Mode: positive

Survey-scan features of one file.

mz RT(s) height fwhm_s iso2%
522.252 318 6.4e1 5 -
830.186 319 6.6e1 7 -
463.122 320 2.8e2 4 -
214.180 320 2.0e2 2 -
999.226 320 6.7e1 3 -
507.113 320 3.6e2 4 -
845.213 320 7.9e1 3 -
191.145 321 8.9e1 4 -
195.137 321 7.3e1 3 -
158.964 323 1.2e2 6 -
659.192 328 9.3e1 3 -
659.198 328 7.9e1 4 -
744.215 329 1.7e2 3 -
831.227 330 4.7e2 4 -
493.132 331 9.1e2 4 -
745.199 331 2.5e2 3 -
754.260 331 8.5e1 4 -
689.206 332 1.1e3 4 -
719.217 332 5.8e2 3 13
515.152 332 1.8e2 3 -
691.225 332 1.1e2 4 -
557.163 334 7.4e1 4 -
801.229 334 7.2e1 3 -
659.199 338 1.7e2 3 16
719.219 338 1.9e2 4 -
801.221 340 4.7e2 4 15
567.167 341 7.9e1 5 -
689.204 342 1.3e3 3 11
771.208 345 7.4e1 3 -
411.034 346 1.3e3 5 -
412.044 346 2.9e2 4 -
331.082 346 2.4e2 4 -
413.041 346 1.2e2 5 -
213.149 346 1.2e2 3 -
330.074 346 8.4e1 5 -
579.133 348 1.9e2 4 -
557.165 350 2.6e2 3 11
329.986 353 9.0e1 3 -
237.955 353 7.4e1 4 -
775.204 353 6.4e1 3 -
113.965 356 6.5e1 39 -
1461.904 357 1.1e2 5 -
699.191 362 1.4e2 4 -
775.205 364 1.7e2 5 -
689.206 367 2.2e2 7 -
111.019 370 6.5e1 47 -
342.314 373 1.2e2 4 -
689.204 376 1.2e2 3 -
179.142 378 7.5e1 2 -
801.215 383 8.9e1 6 -
761.227 384 1.0e3 4 13
557.165 384 4.7e2 4 -
762.225 384 3.6e2 5 14
796.266 384 2.0e2 4 16
801.222 384 9.5e1 5 -
419.102 388 1.0e2 3 -
128.955 407 6.2e1 9 -
130.967 408 6.8e1 74 -
557.160 419 6.9e1 2 -
331.079 423 7.1e2 5 -
332.087 424 1.6e2 4 -
527.153 425 6.0e2 6 7
276.204 428 3.9e2 7 -
715.373 428 3.1e2 3 22
679.438 428 2.8e2 3 -
364.132 428 2.7e2 6 -
213.151 428 1.3e2 6 -
709.380 428 1.2e2 4 -
346.258 428 1.0e2 4 -
1092.508 428 9.6e1 4 -
360.275 428 8.1e1 9 -
695.394 428 7.9e1 5 -
710.365 428 1.9e3 4 -
711.371 428 1.5e3 4 46
275.193 428 1.3e3 5 -
293.207 428 1.1e3 5 -
351.213 428 7.7e2 5 -
195.137 428 4.5e2 6 -
505.352 428 3.3e2 3 -
294.214 428 2.9e2 4 -
352.224 428 2.1e2 5 -
603.424 428 1.8e2 4 -
621.434 428 1.8e2 3 -
681.415 428 1.8e2 4 -
149.133 428 1.7e2 6 -
487.339 428 1.5e2 4 -
311.222 428 1.3e2 4 -
585.412 428 1.2e2 4 -
257.190 428 1.1e2 5 -
235.169 428 1.0e2 5 -
367.183 428 9.5e1 3 -
159.119 428 9.1e1 6 -
276.207 429 3.8e2 5 -
383.152 429 1.8e2 7 63
213.148 429 1.1e2 5 -
266.061 429 9.5e1 6 -
307.090 429 6.9e1 7 -
557.160 430 7.2e1 7 -
557.172 430 7.9e1 6 -
497.142 431 1.0e2 5 -
